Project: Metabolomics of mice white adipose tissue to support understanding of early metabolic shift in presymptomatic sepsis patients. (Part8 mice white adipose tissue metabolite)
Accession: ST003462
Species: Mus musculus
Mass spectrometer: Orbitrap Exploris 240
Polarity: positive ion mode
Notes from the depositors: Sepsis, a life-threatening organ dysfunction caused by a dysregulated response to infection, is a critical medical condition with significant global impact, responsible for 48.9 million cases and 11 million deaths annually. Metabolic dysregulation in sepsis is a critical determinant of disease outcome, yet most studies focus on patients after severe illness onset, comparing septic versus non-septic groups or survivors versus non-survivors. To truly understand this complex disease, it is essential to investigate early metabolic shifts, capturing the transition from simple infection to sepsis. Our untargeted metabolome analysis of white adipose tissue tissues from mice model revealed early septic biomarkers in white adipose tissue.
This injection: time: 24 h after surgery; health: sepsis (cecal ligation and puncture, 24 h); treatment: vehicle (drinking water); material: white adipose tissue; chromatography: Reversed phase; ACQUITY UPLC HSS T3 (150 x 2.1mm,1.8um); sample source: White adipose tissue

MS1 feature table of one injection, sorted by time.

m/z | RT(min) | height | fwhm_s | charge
791.910 | 6.33 | 4.5e5 | 3 | 3
217.155 | 6.33 | 4.4e5 | 3 | -
792.411 | 6.33 | 4.0e5 | 3 | -
169.086 | 6.33 | 3.3e5 | 4 | -
227.175 | 6.33 | 3.2e5 | 5 | 1
827.922 | 6.33 | 3.0e5 | 3 | 3
253.152 | 6.33 | 2.3e5 | 3 | -
950.892 | 6.33 | 2.2e5 | 4 | -
827.756 | 6.33 | 1.9e5 | 3 | 1
924.679 | 6.33 | 1.4e5 | 3 | -
791.743 | 6.33 | 1.3e5 | 3 | -
924.478 | 6.33 | 1.2e5 | 3 | -
770.733 | 6.33 | 1.2e5 | 3 | -
344.207 | 6.33 | 1.2e5 | 3 | -
792.744 | 6.33 | 1.2e5 | 3 | -
961.274 | 6.33 | 7.6e4 | 3 | -
801.232 | 6.33 | 7.2e4 | 3 | -
770.902 | 6.33 | 7.0e4 | 3 | -
154.123 | 6.33 | 6.9e4 | 6 | -
794.413 | 6.34 | 6.9e5 | 3 | -
518.246 | 6.34 | 5.7e5 | 3 | -
953.294 | 6.34 | 5.6e5 | 3 | -
953.094 | 6.34 | 5.3e5 | 3 | -
794.246 | 6.34 | 5.0e5 | 3 | 3
794.747 | 6.34 | 4.4e5 | 3 | -
952.893 | 6.34 | 4.2e5 | 3 | 1
183.102 | 6.34 | 4.1e5 | 5 | 1
237.123 | 6.34 | 4.0e5 | 3 | -
953.495 | 6.34 | 2.9e5 | 3 | -
794.079 | 6.34 | 2.8e5 | 3 | 1
953.695 | 6.34 | 1.9e5 | 3 | -
199.144 | 6.34 | 1.4e5 | 4 | -
952.693 | 6.34 | 1.3e5 | 3 | -
284.170 | 6.34 | 1.1e5 | 3 | -
204.123 | 6.34 | 1.1e5 | 5 | -
109.065 | 6.34 | 9.7e4 | 7 | -
267.144 | 6.34 | 9.5e4 | 3 | -
152.020 | 6.34 | 9.2e4 | 4 | -
266.148 | 6.34 | 8.3e4 | 3 | -
540.029 | 6.34 | 7.9e4 | 5 | 3
